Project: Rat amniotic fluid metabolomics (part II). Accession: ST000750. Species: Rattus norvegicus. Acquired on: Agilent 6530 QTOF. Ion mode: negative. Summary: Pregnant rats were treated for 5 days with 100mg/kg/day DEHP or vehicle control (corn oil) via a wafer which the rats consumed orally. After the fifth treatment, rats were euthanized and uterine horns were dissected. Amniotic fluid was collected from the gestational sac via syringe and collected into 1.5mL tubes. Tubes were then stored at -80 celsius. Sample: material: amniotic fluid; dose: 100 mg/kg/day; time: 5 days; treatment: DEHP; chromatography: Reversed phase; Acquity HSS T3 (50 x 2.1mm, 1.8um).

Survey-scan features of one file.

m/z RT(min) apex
248.963 2.03 1.6e3
199.025 2.04 1.4e3
116.928 2.04 9.6e2
269.087 2.05 1.4e3
197.023 2.06 1.3e3
213.036 2.06 1.6e3
87.009 2.06 1.4e3
127.039 2.06 1.2e3
140.986 2.07 2.5e3
257.070 2.07 1.6e3
178.975 2.07 1.1e3
141.015 2.08 1.4e3
283.080 2.08 1.2e3
177.022 2.10 3.2e3
305.056 2.10 1.9e3
269.087 2.10 1.4e3
267.095 2.10 1.4e3
163.050 2.10 9.8e2
385.125 2.11 1.1e3
312.987 2.11 9.9e2
343.066 2.12 1.1e3
248.965 2.14 1.3e3
209.066 2.14 1.2e3
275.065 2.15 4.5e3
227.053 2.15 3.4e3
251.014 2.15 1.5e3
337.043 2.15 1.3e3
133.050 2.15 1.2e3
343.057 2.16 1.2e3
71.051 2.16 1.2e3
295.101 2.16 2.8e3
265.036 2.16 1.6e3
345.107 2.16 1.4e3
327.024 2.16 1.3e3
347.108 2.17 2.1e3
358.123 2.17 1.1e3
253.069 2.18 3.6e3
234.985 2.18 2.0e3
216.086 2.18 2.0e3
257.077 2.18 1.7e3
232.922 2.18 9.3e2
172.998 2.20 3.8e3
303.082 2.20 1.7e3
190.928 2.20 1.2e3
117.055 2.21 4.5e3
312.986 2.21 1.1e3
208.967 2.22 9.7e2
185.042 2.23 1.2e3
244.998 2.24 2.7e3
433.122 2.24 1.4e3
401.112 2.24 1.1e3
463.102 2.25 1.0e3
423.093 2.25 9.2e2
231.043 2.26 9.2e2
115.137 2.27 2.1e3
207.931 2.28 9.6e2
304.914 2.29 9.5e2
225.058 2.32 1.3e3
218.982 2.32 1.1e3
242.943 2.33 3.0e3
277.084 2.34 4.7e3
180.972 2.34 2.2e3
178.977 2.34 1.2e3
299.069 2.34 1.1e3
185.043 2.34 9.5e2
310.931 2.35 1.1e3
185.040 2.35 9.4e2
248.962 2.36 1.5e3
248.899 2.36 9.8e2
118.056 2.38 9.1e2
291.941 2.39 2.0e3
362.017 2.39 1.8e3
338.049 2.39 1.0e3
331.095 2.39 9.1e2
275.055 2.40 4.3e3
289.944 2.40 2.5e3
299.973 2.40 1.3e3
218.100 2.40 1.1e3
334.072 2.40 1.1e3
300.047 2.41 4.9e3
147.011 2.41 4.6e3
404.156 2.41 2.3e3
239.078 2.41 1.8e3
352.001 2.41 1.5e3
310.108 2.41 1.2e3
144.066 2.41 1.2e3
186.040 2.41 1.0e3
243.134 2.41 9.9e2
224.028 2.41 4.4e3
403.075 2.41 2.3e3
87.045 2.41 2.2e3
428.069 2.41 1.8e3
262.059 2.41 1.2e3
443.140 2.41 1.1e3
668.149 2.42 1.6e3
286.001 2.42 1.4e3
154.918 2.42 1.0e3
221.056 2.42 9.7e2
99.009 2.44 2.4e3
295.041 2.44 1.8e3
